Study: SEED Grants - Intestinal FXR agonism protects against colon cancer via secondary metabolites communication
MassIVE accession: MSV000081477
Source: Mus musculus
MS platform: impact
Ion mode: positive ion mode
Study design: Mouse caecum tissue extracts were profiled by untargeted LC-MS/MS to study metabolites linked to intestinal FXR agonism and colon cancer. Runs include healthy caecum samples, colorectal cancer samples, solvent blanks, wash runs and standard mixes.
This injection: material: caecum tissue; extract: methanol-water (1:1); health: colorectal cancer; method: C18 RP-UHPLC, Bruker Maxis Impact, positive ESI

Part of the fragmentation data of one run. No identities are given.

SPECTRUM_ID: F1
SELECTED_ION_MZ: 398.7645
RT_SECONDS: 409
m/z       height
-------------------
337.2074  100
319.1966  37
355.2172  22
338.2097  22
163.0155  17
331.2183  15
296.2949  12
313.2073  10
124.9987  8
356.2247  6
184.0709  5
320.2029  4
295.1886  3
332.2203  3
165.0080  3
258.0403  3
314.2079  3
216.9796  3

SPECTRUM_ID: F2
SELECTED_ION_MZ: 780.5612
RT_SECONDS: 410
m/z       height
-------------------
184.0747  100
146.9832  93
597.4910  85
780.5607  80
721.4860  65
575.5094  45
598.4946  34
722.4904  29
576.5144  15
164.9935  12
478.3335  10
502.3369  9
465.2417  9
599.4986  8
723.4944  8
185.0791  5
86.0986   5
239.2410  4

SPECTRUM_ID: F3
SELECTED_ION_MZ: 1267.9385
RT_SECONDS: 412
m/z       height
-------------------
184.0755  100
758.5830  48
510.3631  47
1267.9377 22
759.5859  19
511.3671  12
760.5910  5
185.0782  4
104.1095  4
508.3820  3
492.3508  2

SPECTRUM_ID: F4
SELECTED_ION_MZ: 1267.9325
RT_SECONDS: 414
m/z       height
-------------------
184.0743  100
508.3797  49
758.5767  40
509.3840  23
759.5796  20
510.3622  19
104.1087  16
1265.9534 13
1267.9211 7
185.0789  6
511.3676  5
760.5776  5
721.4838  4
780.5604  4
781.5545  3

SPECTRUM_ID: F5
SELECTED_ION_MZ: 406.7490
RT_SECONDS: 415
m/z       height
-------------------
335.1675  100
337.2065  76
163.0156  76
184.0739  59
319.1919  57
333.1516  41
125.0003  38
264.2691  38
334.1698  31
353.1821  25
331.1325  22
336.1717  22
351.1655  20
136.9999  19
355.2143  17
338.2083  17
170.9965  15
161.0109  14

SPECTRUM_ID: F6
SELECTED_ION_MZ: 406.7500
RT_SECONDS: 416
m/z       height
-------------------
184.0731  100
335.1699  77
163.0165  62
337.2074  61
319.1933  31
333.1586  30
124.9988  27
338.2047  27
334.1703  22
283.1136  20
351.1668  20
352.1785  19
189.0060  18
355.2159  18
161.0127  15
185.0067  15
331.2164  15
189.0357  13

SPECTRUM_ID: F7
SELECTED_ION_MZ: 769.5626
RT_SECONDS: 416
m/z       height
-------------------
184.0737  100
597.4904  14
721.4782  10
146.9824  10
758.5710  8
575.5087  7
722.4847  5
598.4939  4
759.5760  4
185.0742  4
502.3314  3
576.5092  3

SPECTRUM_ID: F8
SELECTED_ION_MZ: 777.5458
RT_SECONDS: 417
m/z       height
-------------------
597.4872  100
721.4810  77
146.9819  73
184.0728  69
575.5058  49
502.3304  23
478.3324  23
722.4847  19
598.4909  19
576.5103  12
164.9917  9
465.2394  9
777.5446  7
479.3331  6
503.3297  6
239.2356  5
109.1031  4
185.0752  4

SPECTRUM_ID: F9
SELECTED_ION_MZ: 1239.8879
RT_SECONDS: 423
m/z       height
-------------------
184.0726  100
758.5706  65
759.5745  27
760.5761  7
185.0761  5

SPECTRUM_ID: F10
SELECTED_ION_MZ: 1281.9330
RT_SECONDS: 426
m/z       height
-------------------
184.0726  100
758.5702  26
524.3709  24
1281.9351 13
759.5734  12
525.3745  6
185.0758  5
760.5771  3

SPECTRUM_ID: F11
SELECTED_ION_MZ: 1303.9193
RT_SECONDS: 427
m/z       height
-------------------
780.5504  100
546.3516  76
184.0730  57
781.5604  46
1303.9069 34
721.4774  33
487.2838  30
146.9806  26
547.3574  21
597.4854  17
782.5646  16
198.0881  14
758.5685  14
524.3738  12
722.4780  12
488.2770  10
759.5726  8
598.4910  8

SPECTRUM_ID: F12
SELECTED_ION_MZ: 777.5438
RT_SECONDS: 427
m/z       height
-------------------
597.4855  100
146.9815  92
721.4778  77
184.0727  71
575.5038  60
502.3293  28
598.4904  24
478.3296  19
576.5038  17
722.4834  17
465.2353  10
164.9919  9
777.5383  8
239.2358  5
86.0987   5
503.3362  5
441.2359  5
263.2350  4

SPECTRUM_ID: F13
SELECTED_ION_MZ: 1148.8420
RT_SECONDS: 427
m/z       height
-------------------
780.5521  100
184.0728  68
781.5558  54
721.4778  37
758.5726  22
597.4844  20
722.4826  15
146.9810  14
759.5718  11
782.5564  11
575.5024  8
598.4926  7
185.0766  6
576.5051  5
760.5665  4
783.5556  4
723.4937  3
502.3214  3

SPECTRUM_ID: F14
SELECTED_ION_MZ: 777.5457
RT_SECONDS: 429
m/z       height
-------------------
597.4869  100
146.9814  88
721.4775  80
184.0727  59
575.5025  56
598.4897  23
502.3299  22
478.3291  18
722.4818  17
576.5071  11
465.2364  10
164.9919  8
503.3322  6
777.5439  6
86.0977   6
479.3319  6
263.2374  4
123.1159  3

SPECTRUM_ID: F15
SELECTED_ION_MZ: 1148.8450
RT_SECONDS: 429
m/z       height
-------------------
184.0725  100
780.5535  92
781.5552  42
758.5715  37
721.4786  27
597.4877  20
759.5692  16
146.9825  15
722.4863  15
598.4882  12
782.5626  10
185.0758  10
575.5002  5
723.4872  4
760.5768  4
576.5094  4
783.5610  3
478.3293  3

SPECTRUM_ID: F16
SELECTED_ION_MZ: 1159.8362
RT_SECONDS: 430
m/z       height
-------------------
780.5543  100
184.0724  65
781.5591  53
524.3727  42
721.4722  35
146.9797  32
597.4871  28
782.5589  27
502.3268  24
575.5012  21
478.3309  19
722.4739  16
598.4948  16
758.5689  15
1157.8312 14
198.0902  14
487.2820  14
546.3531  12

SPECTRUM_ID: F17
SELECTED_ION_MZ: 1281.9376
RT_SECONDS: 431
m/z       height
-------------------
184.0731  100
524.3725  57
758.5722  53
1281.9370 32
759.5760  23
525.3754  16
185.0761  6
760.5782  5
104.1075  4
506.3619  3
526.3799  3

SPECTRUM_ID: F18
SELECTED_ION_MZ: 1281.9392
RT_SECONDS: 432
m/z       height
-------------------
184.0734  100
524.3731  57
758.5731  54
1281.9388 33
759.5765  24
525.3767  15
760.5794  6
185.0768  5
104.1079  4
506.3634  3
526.3792  3

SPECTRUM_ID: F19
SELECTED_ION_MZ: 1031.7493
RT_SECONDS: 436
m/z       height
-------------------
184.0741  100
780.5547  24
524.3755  23
758.5782  23
546.3565  19
781.5538  18
759.5724  13
547.3584  13
487.2834  12
185.0761  10
525.3734  8
597.4927  8
721.4995  7
146.9794  7
598.4893  6
104.1072  6
506.3698  6
722.4765  4

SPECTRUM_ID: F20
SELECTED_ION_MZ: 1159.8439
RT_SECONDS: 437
m/z       height
-------------------
780.5565  100
781.5604  44
721.4838  34
597.4880  22
722.4843  17
184.0753  16
146.9831  15
782.5638  15
502.3300  14
1156.8354 11
575.5101  11
478.3362  10
1157.3271 10
598.4988  8
778.0558  8
1156.3428 8
576.5132  7
758.5753  7

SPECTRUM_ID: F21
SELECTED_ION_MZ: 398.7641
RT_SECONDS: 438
m/z       height
-------------------
337.2057  100
319.1961  38
163.0174  19
338.2123  16
355.2172  14
184.0747  10
331.2184  8
181.0276  7
216.9792  6
356.2208  6
339.2169  5
332.2242  4
313.2045  4
125.0016  4
86.0972   3
320.2052  3
258.0460  3
335.1934  3

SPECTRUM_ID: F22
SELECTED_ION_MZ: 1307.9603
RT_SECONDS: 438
m/z       height
-------------------
184.0740  100
550.3915  51
758.5752  51
1307.9573 24
759.5793  23
551.3948  15
104.1088  6
185.0778  5
760.5801  5
532.3808  3
552.3984  3

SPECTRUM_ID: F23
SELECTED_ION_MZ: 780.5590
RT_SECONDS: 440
m/z       height
-------------------
780.5580  100
597.4910  99
146.9827  98
721.4841  70
575.5089  44
598.4952  39
722.4880  33
184.0741  31
576.5120  16
502.3356  8
164.9937  8
599.4989  8
723.4908  7
465.2408  7
478.3349  6
577.5157  4
86.0988   3
263.2385  3

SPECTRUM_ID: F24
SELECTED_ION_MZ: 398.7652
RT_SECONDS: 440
m/z       height
-------------------
337.2070  100
319.1962  45
331.2184  22
163.0165  22
338.2111  18
355.2185  17
184.0744  11
125.0015  10
313.2093  9
320.1976  8
216.9817  6
181.0261  5
339.2142  5
356.2289  4
146.9967  4
296.3013  4
332.2222  3
166.0622  3

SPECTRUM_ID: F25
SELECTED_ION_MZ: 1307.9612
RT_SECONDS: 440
m/z       height
-------------------
184.0744  100
550.3923  40
758.5750  38
759.5798  17
1307.9584 12
780.5554  9
551.3923  8
185.0779  7
552.4063  6
781.5642  6
104.1063  4
532.3804  3
760.5879  3
546.3559  2
553.4053  2
721.4835  2

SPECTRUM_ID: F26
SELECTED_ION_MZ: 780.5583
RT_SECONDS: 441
m/z       height
-------------------
146.9823  100
597.4899  91
780.5581  84
721.4830  62
575.5082  40
184.0741  37
598.4941  36
722.4873  28
576.5116  17
502.3341  12
164.9935  8
478.3314  8
599.4982  7
723.4902  7
465.2411  7
86.0982   5
239.2383  4
577.5138  4

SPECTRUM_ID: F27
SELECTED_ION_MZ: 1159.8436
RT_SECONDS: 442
m/z       height
-------------------
780.5588  100
781.5641  51
721.4871  37
597.4924  19
184.0755  18
146.9826  15
782.5660  15
1157.3322 13
1157.8269 13
1156.8480 12
502.3356  12
575.5090  10
598.4977  10
1156.3289 9
722.4981  9
503.3329  9
478.3344  8
778.5507  7

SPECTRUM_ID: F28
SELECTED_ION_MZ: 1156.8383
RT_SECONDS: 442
m/z       height
-------------------
780.5580  100
781.5607  50
1156.8314 32
597.4907  30
721.4841  28
184.0750  27
777.5557  18
478.3362  17
502.3387  17
778.5560  14
575.5037  13
778.0514  11
722.4847  11
146.9824  9
576.5129  8
598.5015  7
479.3330  7
782.5543  7

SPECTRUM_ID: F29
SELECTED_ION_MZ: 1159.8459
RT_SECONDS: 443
m/z       height
-------------------
780.5567  100
781.5611  49
721.4847  27
597.4905  25
722.4873  17
184.0732  15
146.9823  14
782.5643  13
502.3359  12
1156.8405 12
1157.3444 11
478.3332  10
575.5085  10
1157.8341 9
198.0894  7
778.0548  7
1156.3340 7
777.5474  6

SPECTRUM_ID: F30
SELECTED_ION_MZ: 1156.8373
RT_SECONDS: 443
m/z       height
-------------------
780.5571  100
781.5621  33
1156.8350 30
721.4772  25
597.4890  21
722.4904  20
502.3335  20
146.9820  14
184.0741  13
778.0512  12
478.3292  11
777.5490  11
575.5042  10
782.5710  10
778.5577  7
503.3358  5
576.5036  5
598.4822  5

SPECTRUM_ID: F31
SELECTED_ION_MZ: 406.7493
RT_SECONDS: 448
m/z       height
-------------------
184.0722  100
335.1674  78
163.0149  73
337.2061  57
333.1552  41
334.1682  31
124.9999  31
189.0069  28
319.1966  22
174.9907  21
352.1796  21
353.1771  20
264.2683  18
181.0243  16
351.1633  16
185.0130  15
166.0629  14
331.1417  13

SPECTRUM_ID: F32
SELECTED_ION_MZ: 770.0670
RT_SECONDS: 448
m/z       height
-------------------
184.0735  100
597.4874  11
721.4806  10
146.9823  9
758.5737  7
185.0766  7
575.5073  5
598.4905  5
722.4841  5
759.5762  4
502.3330  3
576.5117  3

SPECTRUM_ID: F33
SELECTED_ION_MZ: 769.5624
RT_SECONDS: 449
m/z       height
-------------------
184.0733  100
146.9818  14
597.4868  10
721.4794  9
758.5721  8
598.4921  6
185.0760  5
575.5052  5
759.5723  4
722.4810  4
124.9999  2
576.5101  2

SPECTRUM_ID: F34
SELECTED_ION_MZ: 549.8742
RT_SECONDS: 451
m/z       height
-------------------
337.2041  100
478.3298  90
319.1940  38
184.0717  25
479.3297  24
338.2089  23
355.2167  19
502.3325  11
419.2554  9
480.3345  6
320.1959  5
331.2163  5
339.2147  5
488.2791  4
488.3016  4
163.0144  4
322.2249  3
86.0992   3

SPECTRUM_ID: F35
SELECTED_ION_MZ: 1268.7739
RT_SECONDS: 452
m/z       height
-------------------
780.5528  100
781.5565  45
721.4799  30
597.4868  17
722.4828  12
146.9813  10
782.5613  9
598.4901  6
575.5053  4
723.4857  2

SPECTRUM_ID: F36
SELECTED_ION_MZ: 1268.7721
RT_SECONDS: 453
m/z       height
-------------------
780.5531  100
781.5546  46
721.4816  36
597.4872  19
722.4789  16
146.9818  15
184.0716  11
782.5536  9
598.4862  8
575.5026  5
759.5708  3
758.5705  3
164.9882  3
599.4948  2
723.4794  2
576.5062  2

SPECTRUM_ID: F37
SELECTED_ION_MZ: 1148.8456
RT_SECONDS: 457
m/z       height
-------------------
184.0725  100
780.5515  41
758.5701  32
781.5535  21
721.4786  16
597.4893  15
759.5734  14
185.0754  9
146.9819  8
722.4833  6
598.4929  5
782.5580  4
575.5027  4
760.5800  3

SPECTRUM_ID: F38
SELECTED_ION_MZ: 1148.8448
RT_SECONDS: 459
m/z       height
-------------------
184.0730  100
780.5538  41
758.5697  28
781.5544  20
759.5733  15
721.4805  12
597.4846  9
146.9825  8
722.4769  6
782.5517  6
185.0761  4
760.5779  4
575.5029  4
598.4932  4

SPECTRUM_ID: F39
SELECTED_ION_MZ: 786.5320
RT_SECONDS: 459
m/z       height
-------------------
184.0728  100
502.3299  18
478.3279  11
503.3332  6
185.0756  6
575.5033  4
479.3347  3
124.9994  2
496.2373  2

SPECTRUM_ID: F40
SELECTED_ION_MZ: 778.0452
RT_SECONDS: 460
m/z       height
-------------------
597.4853  100
146.9814  81
721.4792  76
575.5044  51
598.4893  27
722.4833  21
184.0733  19
576.5068  13
502.3304  12
478.3302  10
164.9925  8
465.2383  7
503.3344  4
479.3338  4
778.0499  3
239.2368  3
263.2359  3
599.4974  3

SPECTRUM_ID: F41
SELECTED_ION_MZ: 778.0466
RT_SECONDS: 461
m/z       height
-------------------
597.4859  100
146.9812  89
721.4787  78
575.5037  49
598.4897  28
722.4825  19
184.0721  18
502.3280  13
576.5043  12
478.3287  11
164.9917  8
465.2372  6
239.2349  4
503.3365  4
86.0973   3
441.2345  3
263.2346  2
778.0420  2

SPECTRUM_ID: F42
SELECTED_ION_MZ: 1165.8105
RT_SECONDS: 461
m/z       height
-------------------
184.0723  100
502.3279  55
478.3276  33
1165.8146 33
780.5504  31
758.5700  25
575.5032  22
503.3345  16
198.0904  15
759.5744  13
781.5657  12
363.9865  10
576.5029  10
782.5558  10
721.4760  9
479.3373  8
878.0718  7
104.1079  7

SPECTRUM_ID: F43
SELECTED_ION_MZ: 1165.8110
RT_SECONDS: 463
m/z       height
-------------------
184.0721  100
502.3257  84
478.3273  49
575.5058  38
1165.8232 34
758.5710  23
479.3331  22
576.5019  21
1164.3079 21
780.5548  20
759.5705  18
363.9859  13
198.0903  12
503.3268  12
781.5513  11
722.4828  10
185.0737  10
938.4911  9

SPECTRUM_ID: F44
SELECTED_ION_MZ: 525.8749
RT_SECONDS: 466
m/z       height
-------------------
184.0728  100
337.2026  22
478.3290  17
104.1071  15
319.1986  15
524.3734  12
479.3323  8
355.2124  7
125.0000  5
506.3619  4
86.0989   4
185.0730  3
507.3683  3
331.2143  3
419.2575  3
186.0815  3
185.0609  2
338.2012  2

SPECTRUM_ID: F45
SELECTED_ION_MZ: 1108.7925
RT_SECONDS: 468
m/z       height
-------------------
780.5512  100
781.5554  43
721.4789  31
597.4853  19
146.9812  13
722.4811  13
782.5576  9
598.4894  7
575.5034  5
723.4857  2
576.5084  2

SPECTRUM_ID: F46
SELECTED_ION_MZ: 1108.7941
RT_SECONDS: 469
m/z       height
-------------------
780.5519  100
781.5549  43
721.4778  37
597.4856  22
146.9817  20
722.4817  14
782.5565  11
598.4881  9
575.5081  7
723.4822  4
777.5486  3
778.0477  2
576.5087  2

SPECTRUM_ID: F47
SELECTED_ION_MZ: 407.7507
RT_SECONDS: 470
m/z       height
-------------------
184.0732  100
163.0145  61
125.0000  45
335.1674  41
334.1667  26
264.2676  24
189.0069  24
86.0971   22
337.2050  22
351.1593  19
333.1505  17
140.9854  13
181.0253  12
185.0090  12
170.9918  11
174.9872  11
336.1695  11
355.2177  10

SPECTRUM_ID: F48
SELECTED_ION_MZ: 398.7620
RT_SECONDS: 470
m/z       height
-------------------
337.2047  100
319.1969  30
338.2083  21
355.2149  19
331.2147  18
163.0151  17
184.0718  14
320.1936  10
124.9980  6
86.0961   5
313.2054  5
356.2324  5
181.0250  5
296.2957  4
349.2356  4
109.0693  4
321.2311  3
335.1869  3

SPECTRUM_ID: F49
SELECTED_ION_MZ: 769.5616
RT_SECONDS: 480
m/z       height
-------------------
184.0728  100
597.4872  11
146.9821  10
721.4789  8
758.5704  6
185.0753  5
575.5029  5
598.4930  3
722.4885  3
759.5760  2

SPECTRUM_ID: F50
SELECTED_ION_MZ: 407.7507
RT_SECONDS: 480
m/z       height
-------------------
184.0722  100
335.1660  55
163.0149  50
125.0007  38
264.2678  32
189.0033  30
174.9936  24
181.0237  24
337.2030  22
191.0028  19
334.1673  17
199.0250  16
157.0166  15
185.0762  15
333.1572  14
86.0961   14
165.0253  14
172.9892  14

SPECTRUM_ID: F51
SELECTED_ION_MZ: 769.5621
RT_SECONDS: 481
m/z       height
-------------------
184.0729  100
597.4856  11
146.9822  11
721.4797  8
758.5701  7
575.5048  5
185.0772  4
598.4891  4
722.4843  4
759.5778  3

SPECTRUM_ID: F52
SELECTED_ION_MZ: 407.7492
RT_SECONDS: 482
m/z       height
-------------------
184.0728  100
163.0156  60
124.9998  39
335.1642  26
334.1684  25
189.0041  25
181.0266  24
264.2684  18
174.9892  17
170.9967  17
337.2057  17
333.1566  15
185.0069  13
190.9990  11
283.2615  11
183.0333  10
172.9897  10
143.0002  10

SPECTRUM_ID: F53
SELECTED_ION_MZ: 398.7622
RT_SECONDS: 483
m/z       height
-------------------
337.2041  100
319.1950  48
355.2147  35
163.0143  27
338.2043  25
331.2101  22
297.2995  14
184.0767  13
296.2925  12
313.2068  9
124.9979  8
360.2207  7
222.0840  7
310.9774  7
332.2273  7
356.2272  7
181.0291  7
98.9816   6

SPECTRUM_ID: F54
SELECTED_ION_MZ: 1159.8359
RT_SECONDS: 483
m/z       height
-------------------
780.5531  100
781.5585  44
184.0735  26
721.4781  25
597.4868  22
782.5576  14
722.4827  13
146.9821  13
598.4927  8
759.5718  7
502.3315  6
1157.3297 6
575.5005  6
758.5671  6
1156.8291 5
478.3315  5
778.5518  4
185.0748  4

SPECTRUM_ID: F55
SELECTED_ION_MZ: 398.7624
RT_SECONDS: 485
m/z       height
-------------------
337.2038  100
319.1948  40
338.2086  22
355.2170  21
184.0744  18
331.2153  9
125.0002  9
320.1961  8
163.0137  8
216.9767  7
295.1948  6
181.0259  5
296.2997  5
356.2131  5
239.2434  5
166.0657  4
323.1867  4
360.2130  4

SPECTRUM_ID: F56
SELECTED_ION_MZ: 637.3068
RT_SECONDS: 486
m/z       height
-------------------
581.2447  100
525.1802  47
393.0864  41
337.0241  39
582.2463  31
637.3071  30
526.1851  11
469.1157  10
394.0908  7
583.2512  6
147.1163  5
239.0471  5
338.0262  3
295.1137  2
227.0488  2

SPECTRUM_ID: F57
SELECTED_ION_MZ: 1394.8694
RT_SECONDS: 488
m/z       height
-------------------
184.0727  100
758.5752  55
759.5790  30
780.5508  12
185.0730  8
760.5823  7
781.5599  6
502.3300  4
597.4901  3
184.1355  3
204.0874  3
773.5934  3
782.5522  2
104.1080  2
229.1156  2
548.2510  2
576.4929  2
721.4853  2

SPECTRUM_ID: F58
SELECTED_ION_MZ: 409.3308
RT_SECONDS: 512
m/z       height
-------------------
184.0726  100
163.0173  43
174.9890  26
264.2667  23
203.0220  22
125.0002  22
140.9837  20
191.1057  18
189.0066  17
335.1703  17
151.0765  15
163.0759  15
179.1019  13
192.0049  13
177.0896  12
153.0206  11
137.0605  10
201.1306  10

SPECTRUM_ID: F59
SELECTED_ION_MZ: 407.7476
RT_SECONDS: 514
m/z       height
-------------------
184.0732  100
189.0054  37
163.0160  33
124.9999  32
264.2695  28
174.9883  23
203.0224  15
225.0406  13
131.0007  12
176.9855  11
185.0135  11
170.9942  10
181.0517  10
352.1774  9
191.0002  9
171.0115  9
157.0140  8
253.0727  8

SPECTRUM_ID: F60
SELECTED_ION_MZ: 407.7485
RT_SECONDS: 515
m/z       height
-------------------
184.0732  100
163.0138  33
264.2664  20
124.9997  20
170.9969  16
189.0059  13
140.9863  10
185.0096  10
334.1720  8
203.0167  8
262.2476  8
142.9784  8
185.0744  8
143.0016  7
333.1505  6
131.0019  6
104.1078  6
258.0022  6

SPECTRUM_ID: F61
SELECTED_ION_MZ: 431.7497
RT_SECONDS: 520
m/z       height
-------------------
184.0727  100
163.0154  74
125.0003  34
189.0050  30
419.2547  26
140.9843  23
209.0105  21
142.9810  18
166.9995  17
181.0201  17
157.0186  16
155.0010  13
420.2675  12
382.1682  12
215.0200  11
150.9833  11
86.0985   11
196.9932  11

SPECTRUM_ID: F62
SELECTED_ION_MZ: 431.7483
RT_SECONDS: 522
m/z       height
-------------------
184.0717  100
163.0149  53
419.2596  27
189.0030  19
124.9995  18
140.9846  17
86.0988   17
223.0254  15
167.0019  14
191.0002  14
209.0094  13
191.0374  12
203.0159  12
237.0376  11
174.9895  11
181.0229  11
211.0188  11
142.9800  11

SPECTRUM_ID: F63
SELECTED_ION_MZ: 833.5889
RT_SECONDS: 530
m/z       height
-------------------
184.0729  100
647.4955  17
830.5615  13
771.4858  12
646.4902  9
146.9810  9
772.4940  6
831.5648  6
770.4807  6
648.5054  5
185.0759  5
829.5588  5
645.4869  3
833.5870  3
625.5125  3
550.3281  2
124.9993  2
624.5081  2

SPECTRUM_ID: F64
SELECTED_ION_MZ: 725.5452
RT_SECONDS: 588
m/z       height
-------------------
666.4825  100
542.4893  87
361.2729  52
725.5558  40
667.4952  38
543.4945  37
184.0736  33
262.2545  18
266.2818  17
146.9833  16
135.1178  13
365.2586  12
279.2663  12
133.0853  12
264.2645  10
136.1226  10
502.4938  10
363.1963  9

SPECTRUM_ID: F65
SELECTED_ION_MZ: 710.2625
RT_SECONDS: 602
m/z       height
-------------------
667.2365  100
669.2344  68
668.2440  57
670.2430  24
651.2015  17
708.2661  11
685.2415  7
653.2014  7
671.2281  6
433.1187  6
652.2050  5
184.0697  5
687.2611  4
667.1731  3
333.0707  3
401.1031  3
301.0315  3
654.2115  3

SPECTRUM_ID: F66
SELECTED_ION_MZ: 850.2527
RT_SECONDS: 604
m/z       height
-------------------
355.0700  100
359.0300  39
356.0724  36
371.0987  33
299.0604  31
223.0628  29
357.0685  21
429.0860  20
285.0129  13
225.0439  13
360.0239  12
184.0717  11
372.1031  11
281.0474  11
167.0557  11
415.0356  10
303.0197  9
430.0898  9

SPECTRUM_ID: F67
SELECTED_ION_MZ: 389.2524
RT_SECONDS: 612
m/z       height
-------------------
389.2502  100
387.2360  34
387.2724  14
225.0439  9
226.1647  9
131.0896  8
341.1899  7
147.0497  7
125.1258  7
226.0380  7
173.1277  6
325.1796  6
161.1295  6
149.0225  6
117.0681  6
227.1816  6
163.0067  5
254.1963  5

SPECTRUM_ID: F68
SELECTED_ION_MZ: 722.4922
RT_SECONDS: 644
m/z       height
-------------------
551.3287  100
495.2655  96
607.3920  79
663.4548  49
552.3318  36
608.3962  31
496.2704  31
439.2029  21
664.4575  20
685.4373  7
609.3993  6
553.3408  5
440.2066  4
665.4615  4
383.1381  3
497.2703  3

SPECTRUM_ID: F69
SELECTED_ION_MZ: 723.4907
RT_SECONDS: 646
m/z       height
-------------------
495.2661  100
551.3291  92
607.3936  83
663.4532  47
496.2697  37
552.3308  32
608.3942  28
439.2042  17
664.4570  15
685.4318  14
553.3369  9
440.2056  9
666.4795  7
497.2698  7
609.3937  6
542.4865  6
665.4539  5
383.1341  4

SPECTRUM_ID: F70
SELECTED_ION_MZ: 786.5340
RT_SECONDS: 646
m/z       height
-------------------
184.0738  100
124.0860  35
551.3217  15
608.3925  9
495.2673  8
784.6025  7
125.0817  6
607.3871  6
123.0913  5
185.0764  3
496.2800  3
663.4611  3
124.9999  3
552.3341  3
666.4930  2
664.4504  2
665.4977  2
98.9827   2

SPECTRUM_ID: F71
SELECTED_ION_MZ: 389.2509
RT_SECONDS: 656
m/z       height
-------------------
389.2498  100
387.2676  49
387.2310  38
207.0315  10
299.0700  9
137.0279  6
293.1054  6
242.1432  6
273.1697  6
333.1961  5
250.9695  5

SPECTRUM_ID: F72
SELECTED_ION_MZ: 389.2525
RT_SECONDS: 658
m/z       height
-------------------
389.2500  100
387.2304  29
387.2743  9
115.9653  5
155.0713  5
225.0409  5
217.1913  4
237.1703  4
273.1727  4
296.3254  4

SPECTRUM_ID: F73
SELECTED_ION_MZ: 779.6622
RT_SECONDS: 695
m/z       height
-------------------
165.0910  100
166.0929  15
184.0721  10
179.1080  8
373.1020  7
120.9669  7
445.1187  6
286.0127  6
355.0694  5
637.5511  5
356.0580  5
83.0847   5
109.0770  5
185.0755  4
165.1726  4
299.1189  4
299.0612  4
350.2717  4

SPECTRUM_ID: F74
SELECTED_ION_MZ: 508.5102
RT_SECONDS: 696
m/z       height
-------------------
508.5066  100
270.2786  14
298.3119  13
490.5040  9
506.3358  9
505.3345  7
255.2556  5
210.2312  5
120.0766  4
257.1848  4
282.2781  4
282.1646  4
